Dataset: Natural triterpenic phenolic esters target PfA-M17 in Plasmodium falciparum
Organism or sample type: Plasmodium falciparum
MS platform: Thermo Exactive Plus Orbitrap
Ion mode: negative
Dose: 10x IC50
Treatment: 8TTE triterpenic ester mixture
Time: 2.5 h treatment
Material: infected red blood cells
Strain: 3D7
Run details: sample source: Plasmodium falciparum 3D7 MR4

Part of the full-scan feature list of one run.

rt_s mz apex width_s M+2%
572 267.065 9.1e5 8 4
572 299.005 5.1e5 19 -
573 201.025 1.2e6 18 -
573 230.175 6.9e5 19 -
573 313.080 1.4e6 19 -
574 200.165 3.0e6 14 -
575 214.181 3.7e6 13 -
575 201.025 1.2e6 7 -
575 251.014 6.7e5 11 -
576 169.011 5.0e6 16 -
576 213.038 1.2e6 10 -
577 197.006 4.0e6 5 1
577 206.967 7.4e5 8 -
583 993.653 2.4e6 8 -
583 540.052 2.3e6 9 3
583 601.076 8.0e5 7 -
585 214.181 3.4e6 7 -
585 218.139 2.8e6 5 -
588 218.139 3.2e6 2 -
588 200.165 3.2e6 4 -
588 201.025 1.2e6 7 -
589 158.118 2.7e6 2 -
590 364.118 6.9e5 7 -
591 200.165 4.1e6 4 -
591 217.002 3.0e6 6 -
591 215.184 2.3e6 4 -
591 213.017 2.0e6 5 -
591 223.019 1.7e6 5 -
593 218.139 3.3e6 5 -
593 194.095 6.5e5 34 -
595 217.002 3.0e6 4 -
595 158.118 2.9e6 34 -
595 306.076 5.1e5 35 -
596 339.039 3.1e6 12 4
596 223.019 2.4e6 5 -
596 158.025 2.4e6 13 -
597 217.002 3.0e6 4 -
599 320.091 2.5e6 8 5
600 230.175 1.0e6 31 -
601 200.165 4.5e6 21 -
602 174.956 6.9e5 39 -
603 223.019 2.7e6 11 -
603 173.002 1.2e6 7 5
603 201.168 5.8e5 28 -
603 214.175 6.4e5 8 -
603 282.168 6.3e5 28 -
604 214.176 7.9e5 19 -
610 373.306 6.5e5 32 -
610 405.030 1.8e6 7 -
610 647.063 9.8e5 5 5
610 345.009 5.9e5 7 -
611 421.004 9.9e5 8 -
611 312.158 6.3e5 31 -
611 298.163 5.2e5 29 -
611 272.139 5.1e5 31 -
613 144.030 5.1e5 8 -
615 155.001 5.3e5 36 -
615 275.201 1.2e6 29 -
616 390.285 5.8e5 30 -
617 242.175 7.3e5 22 -
618 276.198 5.1e6 30 -
618 217.002 3.2e6 20 -
618 223.019 3.0e6 9 -
618 185.043 2.5e6 36 -
618 155.032 1.3e6 15 -
618 178.972 1.2e6 35 -
618 274.202 1.0e6 33 -
618 310.168 9.7e5 27 -
618 156.990 7.8e5 35 -
618 181.009 7.3e5 33 -
618 429.369 6.4e5 25 -
618 127.001 5.5e5 72 -
620 214.176 8.9e5 6 -
620 115.040 9.9e5 15 -
622 145.050 1.6e6 6 -
622 214.175 5.6e5 5 -
622 442.193 5.6e5 6 -
623 369.021 1.3e6 3 -
623 695.085 1.3e6 3 -
623 445.016 7.1e5 3 -
623 710.096 5.8e5 3 -
623 158.025 1.7e6 2 -
625 289.213 1.3e6 23 -
625 665.103 9.1e5 3 -
625 210.149 7.8e5 5 -
625 285.254 6.0e5 5 -
625 339.039 2.4e6 5 5
625 343.040 2.3e6 4 -
625 294.254 1.7e6 5 -
625 290.197 1.1e6 5 -
625 229.011 1.0e6 5 -
625 523.082 1.0e6 3 -
625 212.129 1.0e6 4 -
625 359.291 9.8e5 5 -
625 237.091 9.7e5 6 -
625 285.218 8.6e5 5 -
625 136.076 8.4e5 5 -
625 344.243 8.1e5 5 51
625 579.102 5.9e5 3 -
625 254.176 5.8e5 5 -
625 128.951 5.3e5 4 -
625 190.017 5.2e5 4 -
626 158.025 4.3e6 5 -
626 345.239 2.2e6 6 -
626 321.194 1.7e6 6 33
626 240.160 6.7e5 6 -
626 335.246 5.1e5 6 32
626 174.898 8.4e5 6 -
626 172.900 8.1e5 7 -
628 201.025 4.2e6 4 15
628 116.928 8.1e5 54 -
629 483.183 1.6e6 5 3
629 234.975 1.0e6 30 38
629 202.987 7.5e5 15 -
630 201.025 4.0e6 5 16
630 299.005 2.3e6 17 2
630 283.028 1.1e6 16 17
630 245.034 7.1e5 16 -
630 130.944 5.5e5 125 -
630 202.026 5.1e5 18 9
630 199.001 9.7e5 5 -
632 248.032 1.9e6 2 -
633 248.032 3.4e6 2 -
634 148.007 5.2e5 8 -
635 223.019 1.7e6 10 -
635 205.028 7.6e5 8 6
641 129.055 6.1e5 24 -
648 245.113 1.1e6 7 -
651 226.144 1.7e6 24 -
652 200.165 1.7e6 23 -
657 117.019 1.3e6 4 -
657 390.285 5.1e5 20 -
658 218.139 2.4e6 29 -
658 200.165 1.7e6 8 -
658 233.102 1.5e6 16 -
660 199.022 1.5e6 2 -
661 118.022 3.5e6 6 1
661 199.022 3.2e6 2 -
663 118.022 3.9e6 4 -
663 257.027 3.2e6 5 1
663 221.004 5.3e5 7 -
667 215.184 3.1e6 8 -
667 233.102 2.9e6 5 -
667 200.165 1.8e6 6 -
667 352.063 7.7e5 6 9
667 219.086 9.0e5 2 -
667 117.055 8.2e5 9 -
668 372.140 6.2e5 6 -
670 200.165 2.1e6 4 -
670 219.086 9.6e5 4 -
678 209.058 1.3e6 11 -
681 195.033 3.5e6 6 5
682 129.055 1.9e6 3 -
683 209.058 1.6e6 5 -
684 129.055 2.4e6 5 -
685 276.198 5.2e6 30 5
685 296.183 2.1e6 38 -
685 275.201 1.2e6 30 54
685 390.285 8.3e5 54 -
685 429.368 6.4e5 25 -
685 116.928 6.1e5 36 -
685 222.043 5.5e5 5 -
685 173.081 3.9e6 9 -
685 209.058 2.1e6 2 -
685 234.106 1.5e6 13 -
688 218.102 6.2e5 3 -
688 122.024 3.3e6 6 -
689 388.269 1.7e6 44 -
690 218.102 2.3e6 3 -
691 159.066 2.2e6 7 -
692 218.103 2.5e6 2 -
693 218.139 3.2e6 32 -
693 209.058 2.9e6 8 -
695 197.079 3.0e6 6 -
699 344.280 7.2e5 66 -
699 324.215 5.3e5 34 -
699 209.058 3.7e6 9 -
699 219.086 1.9e6 52 -
699 131.035 1.5e6 11 -
699 251.050 1.5e6 32 -
699 242.175 1.0e6 44 -
701 218.139 4.4e6 8 -
701 155.032 5.7e5 38 -
706 275.088 6.5e5 6 -
706 209.058 3.8e6 4 -
706 262.165 1.4e6 38 -
706 359.156 8.4e5 6 -
706 273.065 7.4e5 29 -
707 245.033 1.3e6 35 -
708 270.170 8.8e5 398 -
709 211.055 1.2e6 39 -
709 279.082 1.1e6 26 -
709 290.160 9.2e5 30 -
709 277.128 8.9e5 35 -
709 247.118 6.5e5 49 -
709 213.074 5.4e5 29 -
710 262.129 1.4e6 40 -
710 283.054 6.4e5 6 -
710 243.061 6.3e5 6 -
710 209.058 3.6e6 6 -
713 208.074 6.0e5 56 -
714 232.118 3.1e6 35 -
714 490.178 8.7e5 6 -
715 177.076 5.1e6 13 -
715 488.235 4.1e6 6 3
716 229.046 1.4e6 5 5
716 269.038 6.9e5 6 -
717 141.016 5.4e6 16 -
717 304.078 1.6e6 6 -
719 132.030 1.6e6 2 -
719 141.055 6.2e5 25 -
720 209.058 2.9e6 5 -
720 158.118 2.0e6 33 -
720 216.160 1.9e6 26 -
720 230.175 1.8e6 39 -
720 359.156 7.3e5 5 -
720 131.035 1.6e6 13 -
723 275.088 2.8e6 6 3
723 318.093 1.1e6 7 -
723 257.038 1.7e6 9 -
724 285.069 8.9e5 10 -
724 373.060 2.2e6 7 2
724 158.009 1.4e6 7 -
724 176.032 1.1e6 7 -
724 274.960 7.7e5 7 -
725 115.003 7.9e5 7 -
726 363.034 6.8e5 7 -
726 161.045 6.5e5 8 -
728 121.029 3.7e6 6 -
728 147.029 1.2e6 9 -
728 175.040 6.8e5 8 -
729 209.058 1.8e6 14 -
729 304.078 7.2e5 8 -
729 361.099 6.3e5 6 -
729 232.118 3.3e6 23 -
729 260.149 2.8e6 43 -
729 230.175 1.8e6 16 -
729 228.196 9.8e5 38 -
730 261.072 1.7e6 8 -
732 158.118 2.4e6 18 -
732 174.113 7.2e5 15 -
732 194.095 6.1e5 15 -
733 263.149 2.5e6 44 -
733 172.097 2.1e6 57 -
733 149.062 1.1e6 43 -
733 279.082 9.1e5 12 -
733 273.065 6.8e5 13 -
734 356.102 2.1e6 6 5
734 216.160 1.9e6 15 -
734 251.050 9.4e5 12 -
734 296.183 6.4e5 12 -
734 332.058 5.9e5 5 37
734 384.134 5.5e5 6 -
734 217.107 2.1e6 111 -
734 235.118 1.8e6 76 -
734 234.134 9.4e5 34 -
734 332.145 9.1e5 6 -
735 358.125 6.2e5 11 -
736 245.139 1.4e6 45 -
736 152.071 1.2e6 5 -
736 373.306 1.0e6 16 -
736 229.191 1.3e6 15 -
736 317.243 9.3e5 14 -
736 185.042 6.0e5 13 -
738 247.056 3.8e6 6 1
738 472.167 6.0e5 9 -
738 200.165 2.6e6 65 -
738 229.046 6.4e5 7 -
739 134.017 5.5e6 3 -
742 243.048 1.7e6 9 -
742 275.021 3.6e6 5 2
742 289.017 2.0e6 5 -
742 274.024 8.8e5 6 36
743 215.017 2.4e6 5 -
743 267.035 8.4e5 5 -
744 141.055 5.1e5 4 -
746 233.102 5.4e6 3 -
746 173.081 4.9e6 3 -
746 197.079 3.9e6 2 -
746 200.165 3.3e6 2 -
746 177.076 2.4e6 3 -
747 129.019 3.1e6 6 -
747 246.170 5.0e6 17 -
747 289.212 1.8e6 45 -
747 236.059 8.6e5 5 -
748 443.123 5.8e5 5 -
749 200.165 3.8e6 6 -
749 229.191 1.5e6 22 -
749 145.050 1.2e6 8 -
749 114.092 6.0e5 18 -
750 182.045 4.5e6 5 -
750 123.032 1.7e6 5 -
750 373.306 9.7e5 21 -
750 264.048 7.2e5 6 -
750 177.076 2.8e6 6 -
750 228.160 5.4e5 103 -
753 141.055 1.5e6 13 -
753 177.022 9.1e5 5 -
753 390.285 5.7e5 34 -
754 236.023 8.4e5 5 -
755 141.017 5.5e6 3 -
755 152.071 9.2e5 5 -
756 302.098 2.3e6 5 -
756 273.095 6.0e5 12 -
757 185.042 6.1e5 32 -
757 210.149 5.4e5 48 -
758 296.183 9.0e5 23 -
758 223.019 5.6e5 32 -
760 200.165 4.6e6 18 -
760 177.076 3.2e6 10 -
760 251.050 8.5e5 24 -
760 240.160 7.9e5 13 -
763 236.023 9.8e5 5 -
764 197.079 3.0e6 16 -
764 172.097 1.9e6 36 -
764 226.144 1.2e6 36 -
764 159.066 1.0e6 35 -
764 362.120 6.0e5 5 -
764 440.250 5.7e5 6 -
764 174.040 2.7e6 6 -
766 160.025 5.0e6 12 1
766 177.076 3.7e6 8 -
766 245.113 1.7e6 6 -
766 343.075 8.2e5 5 -
766 227.103 5.3e5 5 -
767 523.151 7.2e5 4 -
768 145.050 9.7e5 7 -
770 261.055 9.0e5 6 6
772 257.077 6.5e5 5 -
773 259.129 9.2e5 6 -
773 243.061 2.0e6 5 -
775 244.191 4.4e6 18 -
775 230.175 1.6e6 34 -
775 147.066 1.1e6 14 -
775 341.243 6.9e5 38 -
775 268.191 6.8e5 13 -
775 115.040 8.2e5 13 -
775 280.131 6.9e5 10 32
775 332.207 6.3e5 11 -
775 335.210 5.3e5 21 34
776 173.081 5.4e6 3 -
776 218.139 4.0e6 3 -
776 290.160 7.2e5 25 -
777 218.139 3.9e6 5 -
777 161.045 5.9e5 7 -
778 244.155 2.4e6 12 -
778 232.045 2.0e6 3 -
778 117.055 1.9e6 10 -
778 218.066 1.9e6 2 -
778 262.129 9.5e5 12 -
779 166.996 1.7e6 4 -
779 174.956 1.2e6 28 -
779 256.191 1.2e6 12 -
779 157.050 9.2e5 8 -
779 313.017 6.7e5 3 -
779 376.135 2.3e6 5 -
779 143.071 1.1e6 10 -
780 232.045 2.4e6 2 -
780 245.077 2.4e6 3 -
781 633.124 1.0e6 12 -
783 306.066 4.1e6 7 -
783 917.217 3.4e6 5 -
785 228.196 1.1e6 22 -
785 611.163 6.6e5 8 -
785 145.086 2.0e6 9 -
787 145.087 1.7e6 3 -
787 246.061 1.0e6 5 -
788 160.025 9.9e5 13 -
788 228.196 5.2e6 3 -
788 233.102 4.3e6 4 -
788 133.014 9.0e5 18 -
789 159.066 2.8e6 4 -
789 554.121 1.2e6 6 7
789 230.066 7.6e5 5 -
789 275.088 2.3e6 6 -
789 202.108 2.0e6 12 -
789 289.220 8.0e5 9 -
790 141.017 3.7e6 3 -
790 259.129 2.9e6 2 -
791 288.217 5.6e6 11 -
791 233.102 4.5e6 21 -
791 159.066 3.7e6 7 -
791 143.071 2.8e6 5 -
791 276.198 1.2e6 17 -
791 158.118 8.2e5 30 -
791 290.160 6.8e5 12 -
791 238.084 6.1e5 9 -
791 149.062 5.6e5 28 -
792 258.207 3.4e6 11 -
792 218.139 3.0e6 10 -
792 177.076 1.9e6 32 -
792 197.079 1.4e6 17 -
792 359.254 1.3e6 40 -
792 200.165 1.1e6 31 -
792 187.097 9.0e5 6 -
792 263.149 8.1e5 28 -
792 112.985 8.0e5 9 -
792 158.082 6.8e5 8 -
792 145.050 1.7e6 6 -
793 360.047 5.1e5 5 -
